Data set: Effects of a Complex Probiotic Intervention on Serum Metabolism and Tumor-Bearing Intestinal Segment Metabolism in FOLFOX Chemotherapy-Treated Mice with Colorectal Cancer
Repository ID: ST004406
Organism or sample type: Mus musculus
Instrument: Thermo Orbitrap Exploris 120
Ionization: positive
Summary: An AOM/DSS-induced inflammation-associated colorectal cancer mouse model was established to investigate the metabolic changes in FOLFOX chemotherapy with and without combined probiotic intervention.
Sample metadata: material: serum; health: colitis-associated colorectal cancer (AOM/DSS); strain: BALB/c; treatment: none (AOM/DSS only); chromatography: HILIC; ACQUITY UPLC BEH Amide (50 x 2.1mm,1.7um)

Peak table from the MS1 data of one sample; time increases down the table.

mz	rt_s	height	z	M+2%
170.012	126	1.3e5	-	-
146.081	126	1.2e5	-	-
113.046	126	1.1e5	-	-
164.082	126	1.0e5	-	-
130.050	126	1.0e5	-	-
138.077	126	9.2e4	-	-
125.107	126	8.7e4	-	-
290.269	126	8.7e4	-	-
249.087	126	8.7e4	-	-
178.071	126	8.1e4	-	-
96.922	126	8.1e4	-	-
133.079	126	7.9e4	-	-
195.123	126	7.1e4	-	-
72.044	126	6.9e4	-	-
145.097	126	6.1e4	-	-
332.218	126	7.2e5	-	-
319.126	126	6.4e5	-	-
552.402	126	6.0e5	-	-
534.319	126	4.0e5	-	-
335.100	126	3.1e5	-	-
356.243	126	2.6e5	-	-
370.174	126	1.5e5	-	-
354.200	126	1.3e5	-	-
140.082	126	1.0e5	-	-
124.039	126	7.1e4	-	-
359.124	126	6.8e4	-	-
384.274	127	2.7e6	1	-
279.134	127	7.2e5	-	-
286.201	127	6.6e5	1	-
439.364	127	5.6e5	-	-
582.318	127	3.3e5	-	-
598.290	127	2.4e5	-	-
441.380	127	2.2e5	-	-
498.320	127	2.2e5	-	-
184.003	127	1.4e5	-	-
157.076	127	8.3e4	-	-
206.093	127	7.2e4	-	-
246.196	127	6.1e4	-	-
562.350	128	1.2e6	1	9
125.071	128	1.0e6	-	-
258.108	128	4.9e5	-	-
126.066	128	3.9e5	-	-
97.076	128	3.3e5	-	-
524.277	128	3.1e5	-	-
536.371	128	2.9e5	-	-
549.320	128	2.2e5	1	-
554.382	128	1.6e5	-	-
155.118	128	1.6e5	-	-
296.064	128	1.4e5	-	-
280.090	128	1.3e5	-	-
512.371	128	1.1e6	1	-
578.322	128	5.5e5	-	-
158.129	128	1.9e5	-	-
145.076	128	1.8e5	-	-
180.066	128	1.8e5	-	-
510.320	128	1.7e5	-	-
135.092	128	1.5e5	-	-
139.048	128	1.5e5	-	-
206.118	128	1.3e5	-	-
354.227	128	1.3e5	-	-
168.066	128	9.5e4	-	-
181.109	128	7.5e4	-	-
101.107	128	7.2e4	-	-
273.181	128	6.8e4	-	-
374.290	128	6.8e4	-	-
638.500	128	6.7e4	-	-
260.212	128	6.2e4	-	-
186.112	129	3.3e5	-	-
382.259	129	2.1e5	-	-
344.243	129	2.0e5	-	-
716.436	129	1.2e5	2	-
299.118	129	1.0e5	-	-
346.166	129	1.0e5	-	-
233.092	129	7.2e4	-	-
222.087	129	6.6e4	-	-
536.335	130	9.7e5	1	-
413.349	130	5.8e5	-	-
273.048	130	4.3e5	-	-
500.277	130	4.0e5	-	-
274.201	130	3.2e5	-	-
526.350	130	3.0e5	-	-
257.074	130	2.5e5	-	-
216.113	130	2.2e5	-	-
166.038	130	2.2e5	-	-
199.087	130	2.1e5	-	-
160.133	130	1.3e6	1	-
508.340	130	2.5e5	-	-
284.186	130	8.6e4	-	-
426.322	131	2.5e6	1	4
358.259	131	1.6e6	1	-
360.275	131	1.4e6	1	-
333.171	131	8.0e5	1	-
316.144	131	7.4e5	1	-
150.064	131	7.2e5	1	-
355.263	131	4.9e5	1	-
373.274	131	4.5e5	1	-
149.019	131	3.6e5	-	-
189.114	131	2.2e5	-	-
203.022	131	1.5e5	-	-
187.087	131	6.4e4	-	-
534.318	132	6.7e5	1	-
538.351	132	5.2e5	1	-
550.291	132	3.0e5	1	-
99.092	132	2.4e5	-	-
372.275	132	1.4e5	-	-
259.115	132	1.0e5	-	-
265.118	132	1.0e5	-	-
224.074	132	9.8e4	-	-
738.449	132	9.2e4	2	-
237.133	132	5.4e4	-	-
108.056	133	2.5e6	-	-
498.320	133	1.3e6	1	-
342.227	133	1.2e5	-	-
237.149	133	1.2e5	-	-
347.150	133	7.1e4	-	-
129.085	133	6.8e4	-	-
588.293	133	5.9e4	-	-
642.154	133	5.8e4	-	-
113.107	133	5.5e4	-	-
202.098	133	7.4e5	1	-
112.059	133	3.0e5	-	-
143.082	133	2.5e5	-	-
458.348	133	1.7e5	-	-
576.330	133	1.6e5	-	-
376.142	133	1.4e5	-	-
760.462	133	8.7e4	-	-
509.203	133	8.0e4	-	-
146.027	134	1.0e6	-	-
185.071	134	7.8e5	1	-
87.055	134	2.2e5	-	-
340.137	134	1.4e5	-	-
180.102	134	1.4e5	-	-
204.077	134	1.1e5	-	-
578.346	134	9.9e4	-	-
147.055	134	9.2e4	-	-
361.130	134	5.7e4	-	-
134.118	134	5.6e4	-	-
205.097	135	7.1e5	-	-
255.080	135	3.5e5	-	-
174.079	135	1.4e5	-	-
88.112	135	6.4e4	-	-
108.056	135	2.6e6	1	-
330.228	135	9.9e5	1	-
131.082	135	8.2e5	1	-
130.098	135	7.8e5	1	-
360.275	135	4.5e5	-	-
538.387	135	2.1e5	-	-
188.082	135	1.7e5	-	-
272.186	135	1.3e5	-	-
195.113	135	1.0e5	-	-
233.128	135	6.7e4	-	-
527.661	135	6.0e4	3	-
542.337	135	5.5e4	3	-
194.037	136	2.2e6	1	31
282.049	136	2.0e6	1	7
266.075	136	1.9e6	1	-
211.063	136	8.7e5	-	-
220.137	136	7.1e5	-	-
97.040	136	4.9e5	-	-
509.161	136	3.5e5	-	-
81.045	136	3.0e5	-	-
213.060	136	2.6e5	-	-
267.059	136	2.4e5	-	-
169.061	136	2.3e5	-	-
172.097	136	1.7e5	-	-
552.330	136	1.6e5	-	-
179.118	136	1.1e5	-	-
357.153	136	9.8e4	-	-
114.128	136	8.7e4	-	-
283.033	136	8.4e4	-	-
782.475	136	7.7e4	2	-
557.012	136	7.0e4	3	-
760.963	136	7.0e4	-	-
367.027	136	6.5e4	-	-
174.149	136	6.1e4	-	-
361.117	136	5.4e4	-	-
400.269	137	4.4e5	1	-
152.071	137	2.4e5	-	-
206.118	137	1.3e5	-	-
804.487	137	7.8e4	2	-
809.589	137	5.7e4	-	-
826.501	137	5.3e4	2	-
332.243	138	1.9e6	-	-
402.285	138	9.2e5	1	-
144.066	138	3.9e5	-	-
365.161	138	2.2e5	-	-
450.198	138	2.0e5	-	-
150.077	138	1.5e5	-	-
170.097	138	6.2e4	-	-
374.072	138	5.3e4	-	-
175.063	138	8.6e5	-	-
102.066	138	1.5e5	-	-
178.086	138	1.3e5	-	-
328.212	138	1.1e5	-	-
120.056	138	8.7e4	-	-
412.306	138	6.7e4	-	-
111.060	138	5.6e4	-	-
294.170	139	5.4e5	-	-
70.029	139	4.9e5	-	-
398.254	139	1.2e5	-	-
